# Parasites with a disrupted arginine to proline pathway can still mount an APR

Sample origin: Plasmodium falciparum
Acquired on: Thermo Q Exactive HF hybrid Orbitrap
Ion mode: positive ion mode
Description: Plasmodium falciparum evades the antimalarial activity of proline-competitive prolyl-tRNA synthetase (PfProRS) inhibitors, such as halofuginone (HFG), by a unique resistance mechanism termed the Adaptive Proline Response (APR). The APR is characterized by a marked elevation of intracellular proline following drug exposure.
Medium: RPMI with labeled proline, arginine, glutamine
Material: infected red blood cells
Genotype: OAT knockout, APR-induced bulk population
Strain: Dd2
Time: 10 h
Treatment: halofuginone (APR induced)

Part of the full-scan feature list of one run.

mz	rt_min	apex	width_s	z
158.027	0.48	6.6e6	1	1
214.089	0.49	8.6e7	2	1
102.128	0.49	2.2e7	1	-
198.185	0.49	6.6e6	2	1
196.170	0.49	6.0e6	3	1
186.222	0.49	5.0e6	4	1
124.087	0.49	4.5e6	1	-
100.076	0.49	4.2e6	1	1
124.087	0.51	5.0e6	6	-
74.096	0.52	2.9e7	2	-
102.128	0.52	3.0e7	3	-
102.128	0.53	3.2e7	2	1
74.096	0.54	2.9e7	2	1
196.169	0.54	4.0e6	4	-
74.096	0.55	2.7e7	1	1
74.096	0.55	2.7e7	2	-
74.096	0.56	2.7e7	1	-
74.096	0.57	2.7e7	2	-
102.128	0.57	3.1e7	1	-
102.128	0.59	2.9e7	1	-
74.096	0.59	2.5e7	2	-
102.128	0.60	3.1e7	3	1
74.096	0.60	2.4e7	1	-
124.087	0.60	6.2e6	5	1
74.096	0.61	2.3e7	1	-
74.096	0.62	2.5e7	2	-
198.185	0.62	4.8e6	1	1
102.128	0.63	2.8e7	3	-
198.185	0.63	4.7e6	4	-
74.096	0.64	2.4e7	2	-
102.128	0.65	2.5e7	2	-
74.096	0.66	2.2e7	1	-
102.128	0.67	2.2e7	5	-
74.096	0.67	2.0e7	1	-
124.087	0.67	6.4e6	3	-
102.128	0.69	2.1e7	1	-
74.096	0.70	2.3e7	2	1
124.087	0.70	6.6e6	1	-
198.185	0.70	4.7e6	2	-
74.096	0.71	2.2e7	3	1
124.087	0.71	6.8e6	2	-
74.096	0.72	2.1e7	1	-
74.096	0.73	2.1e7	3	-
124.087	0.75	7.0e6	3	-
74.096	0.77	2.0e7	4	-
102.128	0.78	1.9e7	1	-
124.087	0.78	7.6e6	1	-
124.087	0.80	7.9e6	1	-
102.128	0.80	1.8e7	3	-
124.087	0.81	8.3e6	1	-
198.185	0.82	4.8e6	6	-
198.185	0.83	4.9e6	2	-
74.096	0.84	1.7e7	2	-
124.087	0.84	8.4e6	2	-
74.096	0.85	1.5e7	1	1
102.128	0.85	1.7e7	3	-
74.096	0.85	1.6e7	2	1
124.087	0.86	9.0e6	1	-
102.128	0.88	1.5e7	1	-
198.185	0.88	4.9e6	11	1
124.087	0.89	9.5e6	1	1
102.128	0.89	1.5e7	2	1
74.096	0.89	1.4e7	1	-
124.087	0.91	9.7e6	3	-
74.096	0.92	1.4e7	3	1
102.128	0.92	1.4e7	1	-
102.128	0.94	1.5e7	3	-
124.087	0.96	1.1e7	4	-
74.096	0.98	1.2e7	2	1
74.096	1.01	1.1e7	1	-
124.087	1.03	1.3e7	2	-
102.128	1.03	1.2e7	1	-
124.087	1.03	1.3e7	1	-
102.128	1.03	1.2e7	1	-
74.096	1.03	1.0e7	1	-
74.096	1.04	9.9e6	3	-
102.128	1.06	1.2e7	3	-
124.087	1.07	1.4e7	3	-
102.128	1.10	1.1e7	2	-
74.096	1.11	8.8e6	2	-
124.087	1.12	1.4e7	1	1
198.185	1.12	5.1e6	6	-
74.096	1.13	7.9e6	2	-
196.170	1.13	4.1e6	1	-
102.128	1.13	1.0e7	1	1
124.087	1.14	1.4e7	1	-
74.096	1.14	7.5e6	3	-
296.045	1.15	5.3e6	6	-
198.185	1.15	5.2e6	2	1
102.128	1.15	9.6e6	2	-
124.087	1.17	1.5e7	1	1
102.128	1.17	8.9e6	3	1
74.096	1.20	5.8e6	4	-
124.087	1.21	1.6e7	2	1
74.096	1.21	5.6e6	1	-
102.128	1.23	8.1e6	3	-
74.096	1.23	4.8e6	1	-
124.087	1.24	1.7e7	6	-
74.096	1.26	4.1e6	1	-
74.096	1.27	4.3e6	2	-
102.128	1.27	6.7e6	2	-
124.087	1.30	1.9e7	5	-
102.128	1.33	5.9e6	2	-
100.075	1.33	4.0e6	2	-
102.128	1.35	4.8e6	1	-
124.087	1.36	1.9e7	1	1
124.087	1.38	2.0e7	1	1
198.185	1.38	5.9e6	8	1
102.128	1.39	4.7e6	2	-
124.087	1.41	2.1e7	3	-
102.128	1.43	4.1e6	2	-
196.170	1.43	4.3e6	19	1
102.128	1.44	4.0e6	2	-
100.076	1.45	4.2e6	4	-
124.087	1.46	2.2e7	1	-
124.087	1.51	2.1e7	2	-
100.076	1.52	4.2e6	5	-
124.087	1.53	2.4e7	2	-
198.185	1.53	6.0e6	3	1
196.170	1.53	4.5e6	13	-
198.185	1.55	5.8e6	1	-
124.087	1.56	2.3e7	1	1
198.185	1.57	5.6e6	9	-
124.087	1.61	2.2e7	7	1
214.089	1.66	1.6e7	3	-
654.331	1.72	5.7e6	5	1
124.087	1.74	2.0e7	1	-
420.331	1.77	6.1e6	5	1
198.185	1.81	4.4e6	11	-
214.089	1.82	1.5e7	5	-
685.622	1.83	1.6e7	3	1
214.089	1.84	1.4e7	1	-
124.087	1.85	1.8e7	1	-
369.351	1.86	1.7e7	3	1
124.087	1.87	1.7e7	1	-
214.089	1.88	1.4e7	2	-
214.089	1.90	1.6e7	2	-
267.171	1.92	4.2e6	2	1
701.617	1.92	5.6e7	3	1
648.628	1.92	8.1e6	3	1
214.089	1.93	1.4e7	1	-
119.086	1.97	6.0e6	1	1
399.250	1.97	5.5e6	3	1
665.654	1.97	5.0e6	3	1
119.086	1.98	1.3e7	1	-
416.214	1.99	2.9e7	4	1
281.138	1.99	5.2e6	4	-
666.332	1.99	5.0e6	3	-
214.089	2.00	2.0e7	7	-
415.210	2.01	1.1e8	4	-
432.237	2.01	6.1e7	4	1
460.268	2.01	1.2e7	4	1
338.341	2.01	4.8e6	4	1
198.185	2.01	5.2e6	7	-
450.232	2.02	5.1e7	3	1
124.087	2.02	2.3e7	8	1
119.086	2.02	1.1e7	4	-
265.003	2.03	3.0e7	2	-
198.185	2.04	5.2e6	4	-
265.003	2.06	6.7e7	3	1
124.087	2.07	2.4e7	2	-
279.018	2.07	6.9e6	4	1
158.154	2.09	1.3e7	2	1
681.648	2.10	1.8e7	2	1
198.185	2.11	1.5e7	1	1
199.180	2.11	8.1e6	2	1
355.063	2.11	2.7e7	3	1
244.227	2.11	9.3e6	2	1
300.289	2.11	5.7e6	2	1
228.195	2.11	5.3e6	2	1
244.190	2.11	4.9e6	2	1
272.258	2.11	4.2e6	2	1
163.133	2.11	4.1e6	3	1
226.180	2.12	5.4e6	2	1
214.089	2.15	3.1e7	9	1
186.222	2.17	8.2e6	9	1
124.087	2.20	1.6e7	1	-
198.185	2.20	5.3e6	2	-
124.087	2.21	1.6e7	5	-
124.087	2.24	1.7e7	1	-
124.087	2.27	1.9e7	1	-
124.087	2.30	2.0e7	2	-
198.185	2.31	5.6e6	7	1
198.185	2.37	5.4e6	2	-
214.089	2.39	1.7e7	9	-
196.170	2.43	4.0e6	38	-
124.087	2.46	2.7e7	2	1
124.087	2.51	2.6e7	3	1
198.185	2.52	6.9e6	9	-
228.195	2.52	4.9e6	1	1
124.087	2.53	2.4e7	2	1
228.195	2.53	7.0e6	1	1
124.087	2.54	2.0e7	1	1
244.190	2.54	5.5e6	2	1
226.180	2.54	6.2e6	2	1
198.185	2.55	1.8e7	2	1
214.089	2.55	1.5e7	8	-
196.170	2.55	3.9e6	2	-
244.227	2.57	8.0e6	3	1
124.087	2.58	2.2e7	1	-
